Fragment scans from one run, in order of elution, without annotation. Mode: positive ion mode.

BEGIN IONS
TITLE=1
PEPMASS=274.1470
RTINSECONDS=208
104.108 12
121.087 74
122.095 27
134.098 18
146.097 14
152.077 12
158.098 35
159.105 58
160.113 56
174.132 13
184.113 12
186.130 100
187.119 18
198.146 14
200.145 22
201.150 11
213.151 11
215.129 13
217.136 11
228.137 20
228.172 27
256.169 54
END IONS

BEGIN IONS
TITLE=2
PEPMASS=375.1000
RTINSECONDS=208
87.057 15
110.059 17
118.052 14
120.082 22
122.093 20
144.060 14
144.067 14
144.078 14
169.080 17
179.102 15
187.081 20
187.117 15
199.093 100
229.170 15
241.111 44
242.192 18
272.146 15
278.211 15
358.155 18
358.200 42
359.123 25
373.199 17
END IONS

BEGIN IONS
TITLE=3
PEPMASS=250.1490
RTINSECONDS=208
97.077 4
121.089 6
122.102 4
134.098 72
135.104 100
136.111 19
146.097 4
148.112 6
150.089 4
158.099 4
159.102 15
159.110 13
160.111 13
174.128 33
175.132 6
190.161 7
192.142 3
204.140 3
232.170 43
233.183 3
END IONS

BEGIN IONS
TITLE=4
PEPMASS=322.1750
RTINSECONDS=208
68.053 9
86.096 6
103.053 19
104.108 16
110.062 8
114.056 100
123.081 8
128.070 10
131.049 7
151.106 8
174.077 14
174.135 9
180.114 9
184.078 10
216.174 7
240.133 17
240.151 7
258.187 14
304.172 7
304.194 19
305.195 10
322.171 6
END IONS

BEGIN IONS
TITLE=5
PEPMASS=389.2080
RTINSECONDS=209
112.114 12
118.052 10
119.088 14
139.085 10
160.069 12
160.076 18
177.099 21
196.143 9
213.111 11
215.051 9
229.125 10
234.164 25
270.181 61
271.181 10
288.184 19
288.196 21
344.174 12
344.216 13
357.218 19
371.208 12
371.233 100
372.239 10
END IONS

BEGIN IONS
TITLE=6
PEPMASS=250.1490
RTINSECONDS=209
121.089 7
134.097 58
135.105 100
136.111 13
150.088 4
158.098 5
159.105 33
160.112 12
174.129 28
174.139 5
175.136 8
176.108 4
190.162 4
232.171 31
END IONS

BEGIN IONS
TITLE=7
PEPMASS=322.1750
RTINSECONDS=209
68.050 7
79.053 4
103.051 4
103.056 8
104.110 6
110.073 4
114.055 100
115.062 5
120.083 4
123.082 5
131.049 4
131.058 4
148.112 5
151.097 3
158.085 6
174.076 8
192.142 4
216.176 7
240.137 14
304.193 15
305.187 5
322.172 7
END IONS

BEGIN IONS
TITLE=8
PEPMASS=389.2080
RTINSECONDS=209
86.099 14
96.056 19
114.064 20
123.080 19
145.066 14
160.073 30
173.128 14
177.097 28
187.116 14
234.159 34
241.097 16
252.172 15
256.166 50
270.183 100
271.192 14
288.194 31
290.144 18
354.195 17
357.216 42
371.229 90
372.220 15
389.209 37
END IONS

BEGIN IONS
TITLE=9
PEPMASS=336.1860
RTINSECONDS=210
114.053 32
116.018 32
120.084 42
122.096 29
139.075 29
149.114 35
162.130 28
164.106 56
164.115 29
170.105 48
177.034 40
179.111 30
204.137 28
230.195 68
242.156 44
256.105 26
272.201 28
273.131 35
300.194 84
318.170 27
318.209 100
319.208 42
END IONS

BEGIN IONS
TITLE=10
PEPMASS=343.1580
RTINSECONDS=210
79.051 35
109.064 100
109.072 47
109.103 58
112.114 48
114.061 40
119.090 42
123.081 49
130.050 59
134.099 31
137.101 32
138.104 36
149.106 43
165.098 32
183.097 31
198.073 37
198.122 33
242.134 41
244.136 36
261.122 31
262.112 31
279.191 31
END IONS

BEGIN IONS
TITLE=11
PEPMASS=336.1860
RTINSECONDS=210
93.071 20
110.065 25
112.111 23
120.090 21
123.081 43
124.082 32
131.051 19
135.077 20
135.092 21
150.094 35
162.128 31
164.107 24
170.103 36
177.032 29
192.138 19
255.134 21
272.200 28
276.164 22
300.195 67
318.208 100
319.198 19
336.187 59
END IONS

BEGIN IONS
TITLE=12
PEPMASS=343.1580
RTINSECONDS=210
91.057 47
95.087 37
97.066 51
102.055 36
109.066 85
109.106 43
112.119 49
113.063 53
114.056 62
119.089 39
123.081 100
137.095 83
145.104 63
165.087 63
198.076 47
198.084 64
213.134 42
224.137 42
226.155 36
261.122 50
262.122 39
326.169 39
END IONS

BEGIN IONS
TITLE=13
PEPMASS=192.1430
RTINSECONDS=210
77.041 4
91.056 14
93.069 10
93.076 7
94.066 4
95.071 5
95.078 6
105.071 5
108.084 3
110.097 100
111.102 4
119.087 3
130.069 20
131.073 98
132.079 7
132.089 4
145.094 4
146.091 6
146.099 14
174.094 27
175.092 4
192.145 6
END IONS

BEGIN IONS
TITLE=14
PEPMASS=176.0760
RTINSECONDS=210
77.039 23
91.054 74
93.070 23
105.066 23
105.073 41
105.079 23
106.066 29
115.060 28
116.060 43
116.067 27
117.061 32
121.087 25
132.079 24
132.084 47
146.060 39
147.082 100
149.097 62
160.078 89
161.077 24
161.085 28
161.091 43
162.043 23
END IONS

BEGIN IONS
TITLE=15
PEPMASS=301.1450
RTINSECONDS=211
79.056 43
93.073 66
109.105 70
112.121 36
121.088 70
121.099 56
122.098 55
123.084 45
128.068 42
128.074 41
130.060 39
137.096 59
154.122 57
156.068 57
160.082 37
163.076 47
170.102 38
182.120 100
198.164 52
200.130 53
220.102 38
284.150 35
END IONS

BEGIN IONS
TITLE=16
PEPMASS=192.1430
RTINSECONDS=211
82.065 5
91.054 15
91.061 3
93.068 7
93.074 11
94.063 6
94.068 4
95.073 13
108.082 11
110.098 93
130.064 13
131.073 100
131.083 18
132.077 11
144.079 4
144.087 3
145.090 8
146.097 25
151.055 5
174.087 13
174.097 16
174.103 9
END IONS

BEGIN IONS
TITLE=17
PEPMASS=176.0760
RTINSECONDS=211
79.055 26
89.040 20
91.056 100
105.070 55
115.055 52
116.064 29
118.070 25
119.073 25
119.086 26
129.072 24
132.081 59
133.089 36
134.098 27
146.062 21
146.097 28
147.054 21
147.080 78
148.078 20
149.096 69
160.077 66
160.116 31
161.084 65
END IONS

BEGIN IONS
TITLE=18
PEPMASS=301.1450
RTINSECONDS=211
95.086 17
108.080 17
109.098 26
109.104 28
121.091 19
122.099 17
122.104 17
128.068 23
130.049 26
133.109 21
134.100 22
136.109 15
136.115 20
137.101 24
142.080 20
150.093 16
182.117 100
220.136 15
227.142 17
238.174 15
283.151 17
284.148 17
END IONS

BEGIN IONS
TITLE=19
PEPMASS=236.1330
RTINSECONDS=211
81.044 8
95.087 10
96.081 61
108.081 13
109.081 13
120.082 15
121.090 91
122.097 14
134.097 30
135.102 19
135.111 9
137.070 14
137.083 11
148.113 18
154.089 14
154.124 28
161.115 9
190.160 100
191.160 14
200.142 9
218.157 24
219.153 12
END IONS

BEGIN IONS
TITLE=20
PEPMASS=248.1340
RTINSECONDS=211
120.081 17
134.099 19
144.081 11
146.098 18
159.106 24
160.113 29
166.083 14
166.093 17
167.082 24
172.113 92
173.121 16
174.090 14
174.131 11
186.129 39
187.132 21
187.142 22
188.146 44
202.162 21
212.142 22
215.130 15
230.155 100
248.137 10
END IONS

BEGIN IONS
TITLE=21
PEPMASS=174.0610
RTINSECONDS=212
130.064 20
130.072 6
131.073 100
132.075 4
144.083 5
145.084 3
145.092 7
146.094 6
146.105 3
158.097 12
END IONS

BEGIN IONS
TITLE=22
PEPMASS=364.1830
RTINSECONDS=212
82.066 39
108.082 37
112.115 55
122.094 40
130.094 35
135.084 55
136.076 51
136.110 35
154.090 100
162.097 47
186.130 36
221.131 34
229.141 44
246.150 47
249.157 35
258.124 44
282.132 99
289.160 36
303.173 36
319.209 41
346.206 73
347.169 35
END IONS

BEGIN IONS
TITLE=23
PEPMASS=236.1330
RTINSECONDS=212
95.061 8
96.081 99
108.081 23
109.076 24
120.082 12
121.090 87
122.092 7
122.098 15
134.097 37
135.104 30
136.077 7
137.076 20
148.111 17
154.089 18
154.124 32
155.085 22
160.113 7
162.096 9
190.160 100
191.160 15
218.156 44
219.157 7
END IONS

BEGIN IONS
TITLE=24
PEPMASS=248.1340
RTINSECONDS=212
120.082 8
121.091 12
145.089 10
159.101 8
166.087 14
172.113 100
173.117 16
174.092 15
174.129 7
175.106 13
186.129 31
187.132 13
187.142 9
188.105 8
188.144 65
189.143 13
202.155 13
202.166 12
212.142 20
215.133 12
230.157 85
231.161 13
END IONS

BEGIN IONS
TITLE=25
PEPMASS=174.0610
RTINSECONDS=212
91.055 5
130.066 42
131.073 100
132.076 5
144.080 6
145.071 4
145.088 10
146.095 11
158.097 9
158.104 6
159.105 8
160.093 4
END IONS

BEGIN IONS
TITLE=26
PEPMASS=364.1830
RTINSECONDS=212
109.069 34
112.111 32
122.096 31
133.064 25
134.104 43
137.081 25
138.092 29
154.082 24
161.096 23
165.105 25
177.145 25
190.125 25
203.116 35
228.148 31
236.104 25
282.136 100
306.097 25
346.200 88
346.215 28
347.166 30
347.215 30
364.183 67
END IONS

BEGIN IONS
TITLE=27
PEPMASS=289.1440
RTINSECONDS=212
69.071 40
83.083 61
83.088 74
93.075 23
114.053 24
121.085 24
122.096 57
123.083 79
129.091 30
134.097 37
146.096 44
159.103 34
160.112 100
169.085 37
186.130 33
188.136 23
202.158 48
208.096 43
244.165 53
244.178 27
254.161 26
272.165 80
END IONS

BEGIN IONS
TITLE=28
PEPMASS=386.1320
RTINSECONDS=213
97.104 8
107.086 11
112.115 9
121.102 9
123.080 10
123.088 9
125.096 13
130.051 7
135.085 9
147.080 9
153.091 24
155.077 8
160.077 12
171.105 27
172.108 9
188.115 12
227.130 78
245.139 100
246.145 12
266.183 9
307.092 10
326.204 7
END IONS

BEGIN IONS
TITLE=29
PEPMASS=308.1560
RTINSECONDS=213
91.056 52
112.116 92
122.099 45
123.079 42
134.100 34
160.111 43
162.122 33
163.072 49
163.084 44
164.106 36
167.086 35
175.077 78
180.112 33
192.102 55
222.158 31
236.140 41
262.174 63
262.188 37
263.180 31
272.164 43
290.205 32
291.172 100
END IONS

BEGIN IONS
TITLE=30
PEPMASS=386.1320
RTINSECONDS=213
83.085 8
107.091 9
112.112 10
121.099 10
123.081 24
125.098 20
127.030 7
127.136 8
130.087 6
147.083 10
153.092 23
171.103 32
176.115 10
227.130 44
228.134 8
245.140 100
295.177 7
307.096 7
368.203 7
368.221 7
368.246 7
369.197 8
END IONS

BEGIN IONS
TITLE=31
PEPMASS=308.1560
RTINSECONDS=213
111.051 51
117.072 34
120.081 35
122.097 47
123.081 63
136.078 38
160.120 45
162.105 34
163.078 79
175.110 35
227.153 33
244.142 35
244.182 42
247.150 48
248.166 37
249.161 35
262.190 81
263.182 44
290.179 100
291.162 40
291.175 63
292.111 39
END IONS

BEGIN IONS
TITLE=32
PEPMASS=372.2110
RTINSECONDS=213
96.082 10
100.113 5
109.066 5
111.047 6
112.122 5
114.092 100
115.094 4
123.082 10
128.071 5
129.064 4
131.118 4
149.100 4
177.090 5
197.131 6
210.152 19
224.140 6
229.159 4
241.158 5
256.142 4
271.131 4
327.174 6
372.212 10
END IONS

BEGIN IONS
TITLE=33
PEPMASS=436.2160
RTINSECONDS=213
123.080 4
149.096 4
163.113 4
205.088 8
221.099 10
221.109 16
232.096 8
260.107 6
274.105 9
276.178 5
278.102 7
278.114 6
279.108 5
291.137 16
304.199 4
308.192 4
320.126 6
337.140 100
338.146 14
393.243 4
418.233 8
419.217 5
END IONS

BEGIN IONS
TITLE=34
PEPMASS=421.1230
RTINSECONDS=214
110.071 32
130.048 32
137.096 40
139.074 30
177.091 42
193.126 66
244.100 52
276.159 34
335.153 34
359.212 49
362.190 38
363.159 43
363.173 37
364.173 60
375.189 33
376.208 41
381.147 40
386.213 32
403.197 42
403.221 48
404.210 62
404.254 100
END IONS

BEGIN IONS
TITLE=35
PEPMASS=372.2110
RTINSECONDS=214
111.050 7
112.117 12
114.090 100
114.099 25
116.073 8
123.080 12
129.067 12
135.084 9
149.097 15
177.093 10
183.111 8
184.105 8
186.098 8
196.144 9
197.131 9
210.149 20
210.159 11
224.135 8
228.161 22
272.159 8
327.174 13
372.207 8
END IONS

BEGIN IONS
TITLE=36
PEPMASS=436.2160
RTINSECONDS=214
120.082 6
123.094 4
133.063 5
145.062 4
147.110 4
159.082 4
193.088 4
205.088 11
213.066 5
220.098 6
221.104 13
229.100 4
232.099 8
274.105 13
274.120 9
278.108 36
291.131 10
293.150 7
320.121 7
337.141 100
338.143 16
419.222 4
END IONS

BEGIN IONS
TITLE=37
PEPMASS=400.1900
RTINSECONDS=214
86.098 44
86.103 76
109.067 56
112.113 83
123.084 100
125.059 47
129.070 46
136.080 62
145.049 74
145.060 48
147.126 46
168.107 44
171.128 46
185.162 97
185.172 56
185.179 87
191.118 49
213.172 59
234.137 54
382.227 54
383.183 64
383.225 81
END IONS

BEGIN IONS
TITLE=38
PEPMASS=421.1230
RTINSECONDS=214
87.058 34
112.119 34
114.060 33
153.117 34
181.097 34
207.108 47
218.158 34
244.094 41
250.172 40
262.149 42
332.279 35
334.210 34
347.203 37
347.234 38
363.164 84
363.191 36
378.261 48
381.154 95
386.235 38
404.201 54
404.219 45
404.242 100
END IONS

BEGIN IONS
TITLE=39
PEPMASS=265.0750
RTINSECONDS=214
91.055 33
96.080 28
105.073 29
112.116 39
121.100 60
122.091 45
123.089 31
124.078 29
138.085 32
138.092 54
146.098 37
148.079 32
148.113 68
150.143 31
165.098 34
177.094 35
178.130 32
192.071 36
205.145 36
247.188 44
248.161 29
248.202 100
END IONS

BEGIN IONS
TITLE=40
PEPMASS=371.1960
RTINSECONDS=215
89.059 64
89.067 17
96.082 20
100.112 35
109.069 21
112.107 18
112.120 19
114.091 98
123.082 26
133.086 24
133.094 30
135.088 23
137.098 21
145.060 20
165.094 31
193.092 19
199.105 21
210.150 100
214.073 24
228.161 86
353.247 19
354.203 35
END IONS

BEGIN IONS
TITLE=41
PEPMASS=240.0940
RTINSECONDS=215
79.054 20
79.060 11
81.071 26
95.085 11
109.066 51
109.075 22
110.061 9
110.069 10
111.081 9
112.117 25
122.098 11
123.080 100
124.081 10
127.056 12
135.080 13
138.092 32
138.100 15
140.089 10
151.075 15
152.107 12
159.089 11
180.100 26
END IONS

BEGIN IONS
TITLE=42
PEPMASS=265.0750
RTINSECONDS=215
91.056 54
106.074 31
109.075 27
118.066 32
121.097 33
122.096 36
123.081 34
135.101 29
137.106 39
138.092 100
150.096 29
160.110 28
165.106 33
174.129 49
177.093 74
190.106 31
192.065 30
219.123 50
230.199 30
247.179 40
248.166 31
248.203 77
END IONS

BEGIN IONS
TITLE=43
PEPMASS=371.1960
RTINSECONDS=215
89.060 100
109.068 14
111.052 18
112.116 39
114.094 78
115.083 17
123.081 20
128.072 37
133.090 44
135.093 15
177.113 13
182.154 33
210.148 75
211.062 22
226.138 14
228.163 57
259.141 14
270.149 14
353.168 20
353.218 15
354.217 24
371.198 22
END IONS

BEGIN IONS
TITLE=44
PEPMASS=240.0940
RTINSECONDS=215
79.053 26
81.072 28
108.081 14
109.064 11
109.070 40
110.068 15
122.104 15
123.049 14
123.081 100
124.083 12
126.099 15
137.100 15
138.093 66
139.085 12
152.090 11
166.093 11
180.104 16
181.111 13
183.096 12
212.119 20
213.105 11
224.145 11
END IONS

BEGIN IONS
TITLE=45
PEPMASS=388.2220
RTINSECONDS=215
87.046 5
89.060 100
96.059 5
104.112 5
116.080 7
120.069 7
128.076 5
133.087 65
141.096 5
147.125 5
160.073 7
173.135 4
177.111 12
198.869 5
234.154 6
252.170 6
270.183 33
288.194 14
336.193 5
370.236 5
371.229 27
388.224 17
END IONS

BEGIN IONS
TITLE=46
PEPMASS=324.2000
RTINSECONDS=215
98.097 3
112.110 4
112.116 3
123.081 30
126.068 3
126.075 3
127.056 81
140.140 3
162.130 6
164.107 3
167.087 3
180.175 32
195.105 4
204.177 4
208.150 18
208.158 9
222.187 3
224.153 4
262.220 9
280.227 4
306.223 100
307.230 9
END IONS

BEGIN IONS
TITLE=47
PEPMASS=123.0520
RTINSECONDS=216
67.051 7
77.040 97
78.034 17
78.044 16
78.048 9
79.053 24
79.059 100
80.055 32
80.065 18
82.064 7
83.061 8
92.056 11
95.051 13
103.055 29
103.062 10
105.065 9
106.062 21
106.070 62
107.049 71
107.062 28
108.058 46
123.049 8
END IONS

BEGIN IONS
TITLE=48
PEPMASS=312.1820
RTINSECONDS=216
79.053 15
93.073 14
107.089 26
109.101 25
112.112 100
113.115 15
121.103 31
122.103 21
132.086 13
135.082 16
136.078 33
138.090 26
146.098 16
165.022 45
197.139 14
214.122 22
231.116 18
259.194 13
266.195 12
267.156 20
267.167 14
298.049 94
END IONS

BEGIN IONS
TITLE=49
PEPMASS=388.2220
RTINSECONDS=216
87.050 4
89.060 100
104.112 5
107.088 4
112.109 5
123.083 3
130.052 4
133.088 72
134.093 6
135.100 4
147.088 5
175.116 4
177.110 8
220.149 3
231.119 4
234.170 5
252.159 3
270.179 15
270.193 6
288.194 5
371.227 14
388.225 21
END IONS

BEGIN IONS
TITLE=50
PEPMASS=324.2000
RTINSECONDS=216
112.112 9
112.118 5
122.099 10
123.077 8
123.083 26
126.067 3
126.075 4
127.056 73
140.146 4
145.101 4
162.128 3
180.176 34
208.150 18
222.186 9
224.130 4
224.147 4
262.220 16
280.230 3
306.223 100
307.213 5
307.232 13
END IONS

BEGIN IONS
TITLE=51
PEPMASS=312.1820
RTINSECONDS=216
91.055 10
93.075 11
97.067 12
98.099 14
99.046 10
107.087 14
108.082 12
112.112 58
121.101 10
123.081 17
149.061 10
155.109 10
156.138 13
165.021 45
165.089 11
194.119 10
195.102 10
214.124 14
270.053 22
294.202 12
298.046 100
298.055 33
END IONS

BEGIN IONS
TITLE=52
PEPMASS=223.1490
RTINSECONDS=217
77.046 4
79.058 4
95.058 11
96.084 3
97.069 6
97.079 23
108.055 3
108.081 17
109.075 4
122.102 5
123.092 52
124.096 4
132.083 4
135.082 5
141.103 100
142.096 3
142.106 8
154.086 3
162.104 4
174.131 4
END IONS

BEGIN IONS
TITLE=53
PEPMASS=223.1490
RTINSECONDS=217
92.058 3
95.064 4
97.077 26
97.085 3
105.074 4
108.085 6
114.100 4
121.088 6
123.093 59
135.102 3
141.103 100
142.098 4
142.111 5
148.107 3
149.100 3
END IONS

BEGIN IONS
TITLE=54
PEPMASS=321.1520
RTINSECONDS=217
109.065 20
110.066 6
111.046 5
123.080 17
136.076 100
137.078 7
150.097 6
153.103 40
169.088 8
245.129 7
261.164 3
303.171 6
END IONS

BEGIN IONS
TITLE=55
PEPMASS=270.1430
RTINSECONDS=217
91.055 70
95.086 39
97.064 40
107.084 31
112.077 23
112.112 51
119.087 27
121.066 36
121.099 30
123.083 42
136.075 41
136.120 25
137.093 100
137.101 49
138.095 72
138.107 25
139.072 33
147.121 33
154.067 28
193.124 42
211.130 31
216.140 27
END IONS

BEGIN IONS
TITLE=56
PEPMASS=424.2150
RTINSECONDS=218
109.065 19
112.114 26
145.061 24
175.073 13
187.108 25
195.099 43
195.113 17
196.107 13
210.102 14
210.114 15
220.094 16
220.110 14
262.109 100
263.108 14
266.102 21
295.139 16
324.190 14
325.139 77
326.147 14
379.223 14
407.231 27
424.209 45
END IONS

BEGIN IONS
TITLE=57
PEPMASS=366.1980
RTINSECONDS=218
109.066 100
122.096 41
123.082 45
125.066 45
130.054 39
132.084 39
147.086 59
164.108 35
178.120 43
204.139 47
212.128 35
220.135 34
225.136 41
234.158 62
308.187 40
330.212 50
348.182 35
348.211 36
349.161 61
349.188 51
349.209 49
366.200 76
END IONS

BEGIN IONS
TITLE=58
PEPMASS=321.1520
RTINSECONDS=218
109.065 19
123.080 15
123.087 4
136.076 100
137.081 10
150.091 3
153.103 41
154.107 3
169.087 9
245.126 4
303.170 6
END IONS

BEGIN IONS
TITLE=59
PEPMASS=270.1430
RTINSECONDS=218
91.053 37
95.085 72
95.091 47
97.064 55
107.089 49
109.103 38
112.111 39
121.099 47
123.083 41
136.074 69
137.093 41
137.101 62
138.094 100
139.103 36
146.104 30
154.083 33
160.067 28
171.111 30
206.196 30
211.129 58
224.074 29
228.137 30
END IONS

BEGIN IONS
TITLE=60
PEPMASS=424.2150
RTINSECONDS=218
70.068 15
98.099 12
109.065 11
112.112 12
123.084 10
149.094 11
175.076 31
187.111 19
195.103 100
195.130 11
210.123 19
262.107 73
279.124 11
292.196 14
293.199 12
325.128 15
325.144 55
380.126 10
394.237 14
406.197 11
406.229 12
406.273 10
END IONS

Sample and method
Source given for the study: cover crops
Preparation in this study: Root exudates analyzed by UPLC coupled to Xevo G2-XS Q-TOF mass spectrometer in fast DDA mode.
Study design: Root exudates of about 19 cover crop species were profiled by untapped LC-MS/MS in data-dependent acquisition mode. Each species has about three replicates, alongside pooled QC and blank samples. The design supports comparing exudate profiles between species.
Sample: material: root exudate
Data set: CoverCrop RootExudates LCMS/MS DDA
Repository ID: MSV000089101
